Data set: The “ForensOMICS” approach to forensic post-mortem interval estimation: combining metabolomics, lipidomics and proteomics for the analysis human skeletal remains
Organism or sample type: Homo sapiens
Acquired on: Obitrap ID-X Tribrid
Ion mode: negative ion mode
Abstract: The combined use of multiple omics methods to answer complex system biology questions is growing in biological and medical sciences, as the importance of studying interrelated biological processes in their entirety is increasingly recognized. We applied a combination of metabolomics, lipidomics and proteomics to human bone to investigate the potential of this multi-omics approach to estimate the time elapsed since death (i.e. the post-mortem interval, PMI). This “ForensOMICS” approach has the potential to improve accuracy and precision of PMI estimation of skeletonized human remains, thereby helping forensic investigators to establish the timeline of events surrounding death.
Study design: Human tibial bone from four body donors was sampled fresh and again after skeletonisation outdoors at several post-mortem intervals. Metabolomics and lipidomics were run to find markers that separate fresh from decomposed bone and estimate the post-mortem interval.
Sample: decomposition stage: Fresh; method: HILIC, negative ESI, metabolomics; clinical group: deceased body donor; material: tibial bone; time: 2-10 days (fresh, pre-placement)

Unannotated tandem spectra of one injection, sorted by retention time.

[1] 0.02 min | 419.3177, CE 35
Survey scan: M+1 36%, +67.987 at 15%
over 20%:
357.2814; 284.2386; 216.9436; 148.9556; 138.9994; 89.0238

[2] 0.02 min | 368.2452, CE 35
over 20%:
324.0919; 296.0960; 268.0638; 224.0762; 199.0443; 148.1313; 145.0896; 80.0493; 63.9670
5 to 20%:
76.0126

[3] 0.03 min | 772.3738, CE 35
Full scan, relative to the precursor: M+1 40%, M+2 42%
over 20%:
339.0727; 284.1544; 239.9256; 158.9744; 145.9740; 122.0185; 115.9198; 107.0019; 100.9328

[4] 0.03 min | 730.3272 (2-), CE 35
over 20%:
173.4118; 173.4027
5 to 20%:
927.6692; 812.0844; 736.6879; 721.1160; 705.6649; 684.4286; 552.3329; 158.9738

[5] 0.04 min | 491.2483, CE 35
over 20%:
158.9745; 115.9200; 100.9330
5 to 20%:
445.3528; 343.9807; 331.2655; 176.2290; 70.9807

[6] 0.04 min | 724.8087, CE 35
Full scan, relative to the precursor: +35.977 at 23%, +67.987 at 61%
over 20%:
719.6031; 717.1503; 588.6307; 452.8632; 384.8746; 316.8872; 248.8998; 186.9186; 99.0748; 96.9229

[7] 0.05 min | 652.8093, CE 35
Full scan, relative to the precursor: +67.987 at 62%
over 20%:
173.4089
5 to 20%:
312.8745; 284.5449; 244.8864; 241.6047; 205.5852; 173.3997; 118.5040; 91.2819; 88.3692

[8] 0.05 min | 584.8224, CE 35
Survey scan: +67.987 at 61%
over 20%:
406.3701; 380.8613; 380.8054; 348.1288; 312.8744; 215.9957; 202.1667; 182.1630; 176.8994; 137.0522

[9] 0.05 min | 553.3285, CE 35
over 20%:
523.0143; 518.2604; 479.8725; 470.7599; 397.2885; 299.0275; 158.9748; 122.8755; 100.9329; 90.8833

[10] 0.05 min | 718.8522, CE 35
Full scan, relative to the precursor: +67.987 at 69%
over 20%:
695.5827; 495.0467; 463.3091; 455.2253; 343.0163; 310.8698; 174.9559; 120.9876; 115.1119; 83.0850

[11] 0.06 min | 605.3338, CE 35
over 20%:
502.0858; 348.3685; 340.8969; 224.7684; 220.2797; 207.1762; 158.9746; 115.9201; 100.9329; 85.1100

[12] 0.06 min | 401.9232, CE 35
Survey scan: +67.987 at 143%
over 20%:
173.4082; 129.9751
5 to 20%:
273.3638; 184.1001; 159.5804; 156.8712; 153.6021; 139.6729; 113.3318; 95.5488

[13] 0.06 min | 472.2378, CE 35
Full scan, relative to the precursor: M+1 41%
over 20%:
470.4610; 255.8867; 230.9903; 228.2077

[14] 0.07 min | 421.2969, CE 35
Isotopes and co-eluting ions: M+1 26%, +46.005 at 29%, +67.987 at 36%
over 20%:
411.7364; 375.2759; 357.2823; 332.0603; 114.1456; 89.0238

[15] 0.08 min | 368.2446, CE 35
over 20%:
324.0918; 296.0973; 224.0759; 199.0446; 180.1239; 110.0639; 100.1082

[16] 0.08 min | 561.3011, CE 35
over 20%:
482.3081; 381.4348; 332.9196; 241.0220; 112.9850; 88.9857

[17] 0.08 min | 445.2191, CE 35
over 20%:
112.9849; 68.9952
5 to 20%:
380.9768; 235.0537; 133.1410
up to 5%:
316.0398

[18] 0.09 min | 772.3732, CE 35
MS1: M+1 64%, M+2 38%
over 20%:
673.1391; 441.1070; 329.8261; 294.1965; 253.2168; 160.1006; 158.9748; 121.9139; 115.9202; 100.9330

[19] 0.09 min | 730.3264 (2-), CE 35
over 20%:
867.5711; 684.4312; 552.3348; 462.2843; 382.6584; 184.7713; 173.4101; 173.4006; 158.9744
5 to 20%:
362.9893

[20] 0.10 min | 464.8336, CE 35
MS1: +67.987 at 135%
over 20%:
328.8592; 260.8722
5 to 20%:
441.8762; 396.7860; 229.7729; 154.0712; 72.9504

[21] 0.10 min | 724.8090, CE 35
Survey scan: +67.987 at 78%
over 20%:
498.4680; 444.6985; 350.7190; 341.4242; 248.9004; 139.0086; 112.9856; 109.9322

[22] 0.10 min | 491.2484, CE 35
over 20%:
158.9747; 115.9200; 100.9330
5 to 20%:
445.3528; 375.7539; 220.9610; 207.9601; 178.0890; 129.0693; 85.8881

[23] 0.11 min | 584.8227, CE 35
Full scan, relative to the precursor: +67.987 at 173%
over 20%:
387.3975; 380.8608; 298.1750; 254.0867; 244.8866; 189.0225

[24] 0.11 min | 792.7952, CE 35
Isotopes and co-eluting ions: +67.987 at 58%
over 20%:
538.7203; 517.1411; 452.8563; 358.1231; 299.3492; 290.0100; 232.8658; 203.2234; 195.9001; 156.0371

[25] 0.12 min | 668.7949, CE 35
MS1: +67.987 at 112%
over 20%:
643.8369; 582.1496; 578.6725; 534.1040; 396.8456; 396.7863; 335.6800; 328.8577; 177.0284; 129.1440

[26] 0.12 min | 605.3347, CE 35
over 20%:
592.2602; 413.3492; 158.9747; 115.9198; 112.9849; 100.9330
5 to 20%:
200.2099

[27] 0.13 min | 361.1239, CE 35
over 20%:
61.9878
5 to 20%:
191.0822; 86.9504
up to 5%:
139.1180

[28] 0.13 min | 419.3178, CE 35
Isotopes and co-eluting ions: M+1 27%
over 20%:
357.2805; 267.1411; 148.9558; 146.8390; 89.0238
5 to 20%:
314.2885; 230.8831; 186.8782; 110.9920; 87.9480

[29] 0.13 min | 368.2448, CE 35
over 20%:
324.0923; 303.6754; 296.0966; 247.1413; 224.0761; 220.9283; 197.1774; 192.0167; 160.8268; 156.9980

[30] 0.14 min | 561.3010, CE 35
over 20%:
350.9930; 291.8815; 288.9354; 144.8456; 113.1437; 112.9851

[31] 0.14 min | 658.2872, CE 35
over 20%:
612.3924; 480.2957; 375.2363
5 to 20%:
462.2809; 354.4305; 158.9749; 125.0353; 107.0152; 105.1104; 100.9329

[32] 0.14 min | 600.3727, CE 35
over 20%:
488.0067; 395.9414; 341.2606; 330.7316; 211.0273; 117.0330; 101.9333; 101.0120; 87.0525

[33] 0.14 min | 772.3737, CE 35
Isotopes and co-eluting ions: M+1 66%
over 20%:
705.1881; 653.4969; 526.5430; 335.8173; 266.9207; 263.0178; 167.7926; 158.9747; 115.9200; 100.9330

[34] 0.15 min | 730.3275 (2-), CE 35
over 20%:
684.4299; 594.3815; 552.3351; 173.4109; 173.4017; 158.9747; 147.3318; 147.3225; 147.3130; 147.3033

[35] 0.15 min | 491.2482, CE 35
over 20%:
158.9745; 115.9200; 100.9330
5 to 20%:
425.2503; 270.1256; 168.1470; 99.9252; 81.9383; 75.9223; 70.0722

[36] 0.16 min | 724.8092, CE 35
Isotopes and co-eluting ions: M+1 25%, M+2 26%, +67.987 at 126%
over 20%:
604.4890; 548.8995; 316.8875; 285.7524; 248.9004; 217.0270; 184.0755; 106.8945

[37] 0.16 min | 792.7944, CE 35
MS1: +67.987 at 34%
over 20%:
629.3682; 595.4535; 502.2732; 452.8577; 316.8854; 295.1669; 236.9129; 182.8741; 156.0690; 140.9516

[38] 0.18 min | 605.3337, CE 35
over 20%:
158.9743; 115.9200; 108.9109; 102.8786; 100.9330
5 to 20%:
328.8253; 129.8513

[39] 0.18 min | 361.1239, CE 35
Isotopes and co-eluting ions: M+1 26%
over 20%:
61.9879
5 to 20%:
319.2405; 234.1050; 87.9604

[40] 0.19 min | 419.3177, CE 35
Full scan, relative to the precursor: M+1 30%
over 20%:
357.2822; 148.9561; 89.0238
5 to 20%:
416.8974; 262.8540; 79.9547

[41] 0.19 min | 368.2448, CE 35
over 20%:
324.0916; 322.2776; 296.0973; 268.0662; 232.7573; 224.0760; 199.0442; 183.0497; 147.9962; 75.0246

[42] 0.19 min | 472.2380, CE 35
over 20%:
426.1217; 316.1570; 287.2831; 253.8585; 192.8295; 176.8442; 152.8183; 142.1798; 80.9872

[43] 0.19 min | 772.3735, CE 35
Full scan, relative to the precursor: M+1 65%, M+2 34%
over 20%:
564.4559; 551.4409; 502.1582; 484.9583; 303.9660; 267.8495; 257.2016; 158.9747; 115.9196; 100.9329

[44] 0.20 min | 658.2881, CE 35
over 20%:
612.3916; 480.2951
5 to 20%:
462.2860; 449.1368; 411.9019; 375.2385; 158.9748; 149.9730; 100.9332; 91.9338

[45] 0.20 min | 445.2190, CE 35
over 20%:
112.9849; 68.9952
5 to 20%:
412.9312
up to 5%:
276.9756; 223.0861; 162.1397; 155.0549; 130.1032; 104.9537; 94.9091

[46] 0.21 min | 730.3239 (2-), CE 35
over 20%:
705.4749; 684.4287; 594.3824; 173.4110; 173.4010; 158.9747; 147.3319; 147.3227; 147.3131; 147.3039

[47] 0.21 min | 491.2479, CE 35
over 20%:
158.9745; 115.9200; 100.9330
5 to 20%:
445.3517; 347.2292; 216.2016; 187.8462; 144.9982; 134.1429; 126.9609

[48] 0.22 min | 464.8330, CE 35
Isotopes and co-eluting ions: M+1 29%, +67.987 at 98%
over 20%:
328.8594; 260.8721
5 to 20%:
461.0782; 417.0659; 396.8419; 165.8582; 103.9405; 87.1079; 83.1012

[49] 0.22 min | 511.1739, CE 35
over 20%:
478.2976; 465.1685; 464.1019; 420.1211; 333.0716; 315.0610; 239.7586; 238.9311; 112.9851; 102.9561

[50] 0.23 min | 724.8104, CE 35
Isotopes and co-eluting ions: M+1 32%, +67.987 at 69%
over 20%:
628.6432; 534.2998; 452.8626; 384.8753; 330.8639; 325.0330; 248.8998; 120.9113; 106.8507; 97.9599

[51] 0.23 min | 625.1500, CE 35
over 20%:
599.1309; 415.2133; 306.1201; 239.0064; 115.9200; 100.9330

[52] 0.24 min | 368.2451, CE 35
over 20%:
332.3527; 324.0914; 303.2695; 296.0964; 256.2762; 224.0760; 193.0614; 156.9980; 145.9741; 126.0798

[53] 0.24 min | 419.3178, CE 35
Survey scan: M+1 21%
over 20%:
357.2818; 89.0238
5 to 20%:
159.9960; 85.0807

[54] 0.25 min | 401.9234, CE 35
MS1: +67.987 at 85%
over 20%:
363.4325; 265.8889; 129.9749; 106.8750; 103.8994; 92.9888; 92.9855; 87.0285; 75.0932; 67.9276

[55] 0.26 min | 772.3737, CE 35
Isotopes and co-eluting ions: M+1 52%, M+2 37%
over 20%:
735.8876; 252.7168; 205.2369; 163.1072; 115.9203; 106.8558; 100.9330; 94.1220

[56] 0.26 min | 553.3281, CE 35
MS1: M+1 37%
over 20%:
501.7362; 289.8363; 281.8532; 230.7325; 213.0552; 200.0279; 158.9747; 115.9197; 112.9848; 100.9329

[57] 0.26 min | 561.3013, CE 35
over 20%:
415.2387; 288.9342; 249.9885; 167.1190; 112.9850; 93.0335

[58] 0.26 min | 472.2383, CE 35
over 20%:
421.6967; 258.9980; 217.7584; 210.9340; 193.2126; 81.8861

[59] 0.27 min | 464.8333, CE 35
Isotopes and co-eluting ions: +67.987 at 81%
over 20%:
328.8595; 260.8719
5 to 20%:
453.1006; 423.7769; 396.8472; 376.8584; 317.1794; 244.8869; 132.1161

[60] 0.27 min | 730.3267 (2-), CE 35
over 20%:
173.4128; 173.4032
5 to 20%:
1072.1548; 960.0711; 871.6108; 594.3812; 552.3370; 462.2870; 227.4478; 158.9742
